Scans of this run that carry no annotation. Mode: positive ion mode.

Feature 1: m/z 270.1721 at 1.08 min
211.1167 / 100
183.1166 / 71
98.0103 / 23
166.0897 / 17
270.1725 / 14
141.0621 / 14
138.0881 / 11
113.0611 / 9
184.1198 / 7
129.0589 / 7
166.9514 / 7
210.9455 / 7
86.0421 / 6
70.0063 / 6
84.0279 / 6
177.9044 / 6
84.9865 / 5
116.9411 / 5
148.9362 / 5
83.9925 / 4
127.0449 / 4
110.0249 / 4
138.0268 / 4
148.9747 / 3
175.0820 / 3
142.0644 / 3
192.9313 / 3
193.1023 / 3

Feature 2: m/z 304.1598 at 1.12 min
245.1048 / 100
217.1079 / 50
200.0772 / 32
304.1606 / 25
120.0367 / 22
98.0106 / 15
246.1098 / 15
175.0524 / 15
91.0025 / 13
172.0784 / 12
218.1067 / 9
129.0600 / 9
130.0219 / 8
110.0237 / 7
84.0286 / 6
115.0400 / 5
143.0454 / 5
170.0639 / 4
201.0790 / 4
154.0387 / 4
173.0649 / 4
244.1201 / 4
113.0264 / 4
86.0073 / 4
216.1257 / 3
86.0441 / 3
155.0491 / 3
287.1323 / 3

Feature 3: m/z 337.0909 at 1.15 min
120.0365 / 100
132.0237 / 64
177.0682 / 31
197.9464 / 27
101.9013 / 21
121.0398 / 18
292.9656 / 16
86.0076 / 15
337.0923 / 14
98.9282 / 14
274.9533 / 13
215.9583 / 12
179.9296 / 11
86.0435 / 10
110.0221 / 10
129.0601 / 9
178.0722 / 8
143.0405 / 7
256.9423 / 7
119.9168 / 6
127.0459 / 6
134.9546 / 6
112.0413 / 6
84.0252 / 5
137.9308 / 5
147.0023 / 5
258.1290 / 5
152.9059 / 5

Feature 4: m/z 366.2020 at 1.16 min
110.0243 / 100
223.1306 / 89
178.1018 / 52
251.1283 / 28
138.0256 / 14
206.1020 / 10
179.1031 / 9
234.0981 / 8
224.1307 / 8
86.0423 / 8
120.0372 / 7
86.0082 / 5
116.0248 / 5
227.0953 / 4
159.0786 / 4
127.0444 / 4
136.0310 / 4
129.0587 / 4
159.0420 / 4
92.9945 / 3
272.1138 / 3
72.0255 / 3
184.0461 / 3
143.0411 / 3
252.1236 / 3

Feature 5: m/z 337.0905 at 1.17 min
120.0365 / 100
132.0238 / 40
177.0690 / 30
121.0403 / 13
86.0077 / 12
215.9578 / 10
292.9660 / 9
98.9260 / 8
197.9451 / 7
101.9008 / 6
274.9510 / 6
147.0053 / 5
256.9395 / 4
116.9401 / 4
84.0275 / 4
337.0906 / 4
178.0727 / 4
179.9311 / 3
134.9554 / 3
232.9289 / 3
193.0683 / 3
252.9483 / 3
198.9534 / 3
242.0222 / 3
143.0806 / 3
86.0439 / 2
282.1345 / 2
175.0880 / 2

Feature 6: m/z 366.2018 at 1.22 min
110.0252 / 100
223.1292 / 72
178.1017 / 67
251.1282 / 39
138.0273 / 15
206.1007 / 15
224.1334 / 13
179.1003 / 11
303.0730 / 10
155.0440 / 5
120.0405 / 5
116.0238 / 4
321.0773 / 4
136.0350 / 4
111.0299 / 4
188.8917 / 4
169.0981 / 3
129.0565 / 3
86.0103 / 3
140.9502 / 3
305.1576 / 3

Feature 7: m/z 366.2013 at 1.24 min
110.0245 / 100
223.1289 / 76
178.1010 / 68
251.1264 / 24
111.0267 / 17
206.0984 / 13
127.0445 / 10
224.1348 / 10
138.0249 / 9
155.0457 / 9
303.0661 / 8
86.0434 / 8
234.0996 / 7
179.1035 / 6
285.0513 / 6
215.1160 / 6
116.0262 / 5
143.0785 / 5
252.1344 / 5
194.0487 / 5
229.1286 / 5
136.0332 / 4
205.0228 / 4
175.0852 / 4
70.0084 / 4
262.1264 / 4
149.0204 / 4
129.0606 / 3

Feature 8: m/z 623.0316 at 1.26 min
623.0328 / 100
540.0040 / 85
477.9845 / 32
558.0151 / 32
475.9885 / 19
393.9608 / 19
455.9803 / 15
415.9643 / 12
413.9692 / 11
541.0083 / 11
331.9409 / 9
351.9472 / 6
289.9254 / 6
457.9766 / 4
291.9175 / 4
478.9830 / 4

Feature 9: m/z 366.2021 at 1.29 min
223.1285 / 100
110.0246 / 98
178.1019 / 69
251.1286 / 30
116.0246 / 15
224.1316 / 14
303.0677 / 13
138.0246 / 10
285.0572 / 9
111.0276 / 8
83.0076 / 7
86.0441 / 7
95.0092 / 7
83.9919 / 7
206.1034 / 6
98.9255 / 6
321.0791 / 5
327.1324 / 5
229.1123 / 5
179.1019 / 4
92.9937 / 4
194.9669 / 4
70.0074 / 4
175.0894 / 4
263.0559 / 4
234.1052 / 4
252.1280 / 3
230.1270 / 3

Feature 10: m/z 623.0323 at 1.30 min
623.0323 / 100
540.0033 / 87
477.9837 / 30
558.0148 / 30
393.9608 / 19
475.9882 / 19
455.9816 / 15
415.9641 / 12
541.0059 / 10
413.9681 / 10
331.9393 / 9
351.9483 / 6
289.9265 / 6
457.9784 / 5
353.9441 / 5

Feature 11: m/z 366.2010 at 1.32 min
110.0248 / 100
223.1285 / 81
178.1014 / 75
251.1278 / 25
303.0687 / 24
206.1006 / 10
224.1301 / 9
138.0265 / 9
179.1054 / 8
267.0475 / 7
84.0293 / 7
321.0839 / 6
111.0275 / 6
127.0425 / 6
147.0386 / 5
136.0335 / 5
95.0085 / 5
189.0933 / 4
189.0590 / 4
115.0412 / 4
241.0636 / 4
112.0354 / 4
229.0618 / 4
83.9913 / 4
86.0446 / 4
144.0444 / 4
130.0052 / 4
116.0263 / 4

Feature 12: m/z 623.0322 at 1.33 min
623.0325 / 100
540.0038 / 81
477.9835 / 31
558.0145 / 31
475.9874 / 21
455.9794 / 17
393.9599 / 15
415.9622 / 11
413.9673 / 10
541.0091 / 9
331.9379 / 8
351.9467 / 6
457.9767 / 6
289.9253 / 5
353.9434 / 5
559.0175 / 4
290.9093 / 4

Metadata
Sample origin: Bacteroides vulgatus
Mass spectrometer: impact HD
Study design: Human gut bacteria were grown anaerobically in diluted BHI supplemented with coffee extract or a chemical mixture to study microbial biotransformation. Cultures of four species are compared with uninoculated medium controls and unsupplemented cultures.
Setting: anaerobic
Strain: ATCC 8482
Extract: 50% methanol-water
Time: 48 h
Medium: diluted BHI
Treatment: coffee extract
Study: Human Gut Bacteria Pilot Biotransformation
